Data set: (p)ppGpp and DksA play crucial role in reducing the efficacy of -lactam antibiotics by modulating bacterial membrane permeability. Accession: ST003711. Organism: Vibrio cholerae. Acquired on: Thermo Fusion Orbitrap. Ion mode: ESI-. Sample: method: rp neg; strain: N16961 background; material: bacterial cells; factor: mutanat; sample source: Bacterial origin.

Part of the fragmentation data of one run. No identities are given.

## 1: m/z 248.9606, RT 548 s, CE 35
92.9195   5
112.9852   100

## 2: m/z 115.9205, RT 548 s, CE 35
51.0959   10
53.2198   10
57.8398   9
60.8471   13
63.9515   11
69.5970   10
76.4799   10
99.9254   100
111.4877   11
115.9204   69

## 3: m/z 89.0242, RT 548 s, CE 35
52.9738   16
55.6608   13
59.4269   17
63.1847   14
89.0241   100

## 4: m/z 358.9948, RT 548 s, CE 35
61.9879   7
68.9952   6
92.9951   12
204.9890   7
232.9842   7
254.9859   100
274.9926   18
278.9878   5
298.9752   6
298.9935   5

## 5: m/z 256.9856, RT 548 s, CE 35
61.9879   20
92.9954   100
140.9964   15
236.9786   16
256.9849   14

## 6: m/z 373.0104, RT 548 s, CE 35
92.9952   11
178.9921   11
228.9893   92
242.9860   54
244.9840   13
248.9954   100
269.0016   50
286.9753   18
289.0090   14
292.9861   12

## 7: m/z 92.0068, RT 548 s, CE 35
50.4639   83
59.1685   99
68.4468   96
69.3372   83
70.4594   100
71.1332   83
75.0196   92
81.0354   96

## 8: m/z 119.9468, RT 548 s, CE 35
50.5075   5
61.9880   100
63.3965   4
63.4129   4
65.6632   5
69.5764   4
86.2394   4
91.7881   4
94.7003   5

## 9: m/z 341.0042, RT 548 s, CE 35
61.9880   23
130.9920   19
146.9658   24
166.9921   21
180.9887   23
192.9892   23
216.9890   96
230.9859   100
236.9951   85
254.9853   17

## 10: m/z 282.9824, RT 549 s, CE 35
61.9880   40
68.9954   100
69.9108   6
112.9852   65
118.9920   19
146.9654   12
162.9817   6
214.9928   6
242.9875   6
250.9860   7

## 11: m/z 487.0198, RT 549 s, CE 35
61.9880   19
146.9656   19
252.9892   9
272.9960   8
302.9860   100
316.9828   14
322.9921   95
342.9989   52
363.0049   35
383.0112   12

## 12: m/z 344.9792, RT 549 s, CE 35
61.9880   30
113.0128   7
163.8961   6
264.9890   9
280.9825   100
284.9789   8
284.9951   8
293.0563   6
304.9828   26
305.0010   8
